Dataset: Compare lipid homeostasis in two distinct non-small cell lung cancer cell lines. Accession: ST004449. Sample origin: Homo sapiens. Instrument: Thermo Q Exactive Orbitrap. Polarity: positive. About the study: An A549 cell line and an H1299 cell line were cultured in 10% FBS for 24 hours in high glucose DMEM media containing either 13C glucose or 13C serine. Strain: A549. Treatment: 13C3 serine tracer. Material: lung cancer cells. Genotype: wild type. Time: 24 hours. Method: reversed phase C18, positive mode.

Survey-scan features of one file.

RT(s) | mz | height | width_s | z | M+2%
439 | 579.4332 | 2.9e6 | 5 | 1 | 8
439 | 480.3081 | 1.8e6 | 7 | 1 | 13
439 | 508.3030 | 1.4e6 | 6 | 1 | 9
439 | 661.4364 | 6.4e5 | 5 | 1 | -
439 | 465.2173 | 6.3e5 | 7 | 1 | -
439 | 502.2900 | 5.7e5 | 7 | 1 | -
439 | 530.3237 | 5.7e5 | 6 | 1 | -
439 | 530.2850 | 5.7e5 | 5 | 1 | -
439 | 313.2045 | 5.7e5 | 7 | 1 | -
439 | 295.1944 | 5.4e5 | 6 | - | -
439 | 459.2003 | 5.4e5 | 7 | 1 | -
439 | 573.4162 | 4.5e5 | 5 | 1 | -
439 | 341.2035 | 4.2e5 | 7 | 1 | -
439 | 655.4182 | 3.6e5 | 5 | 1 | -
439 | 367.2835 | 3.6e5 | 6 | 1 | 25
439 | 532.3037 | 3.1e5 | 5 | 1 | -
439 | 317.1849 | 2.6e5 | 5 | 1 | -
439 | 552.2671 | 2.1e5 | 5 | - | -
440 | 383.2140 | 2.9e6 | 7 | 1 | 3
440 | 704.4470 | 2.1e6 | 6 | 1 | 10
440 | 654.4335 | 1.2e6 | 6 | 1 | -
440 | 377.1970 | 8.6e5 | 7 | 1 | -
440 | 676.4157 | 6.7e5 | 5 | 1 | -
440 | 384.1928 | 5.6e5 | 5 | 1 | -
440 | 232.0755 | 4.5e5 | 5 | 1 | -
440 | 379.2375 | 3.9e5 | 6 | 1 | -
440 | 423.2068 | 3.3e5 | 7 | 1 | 33
440 | 362.2107 | 2.2e5 | 5 | 1 | -
441 | 250.0860 | 4.9e5 | 6 | 1 | -
441 | 672.4212 | 4.3e5 | 21 | 1 | -
441 | 438.3785 | 2.9e5 | 6 | - | -
441 | 481.2122 | 2.1e5 | 7 | - | -
443 | 672.5254 | 5.5e5 | 6 | 1 | 11
443 | 207.0322 | 4.2e5 | 8 | - | -
443 | 580.3977 | 2.4e5 | 6 | 1 | -
444 | 572.3710 | 4.0e5 | 7 | 1 | -
444 | 434.3391 | 2.1e5 | 7 | 1 | -
445 | 330.1963 | 2.7e5 | 84 | - | -
445 | 480.3447 | 1.1e6 | 9 | 1 | -
445 | 420.3316 | 5.5e5 | 5 | 1 | -
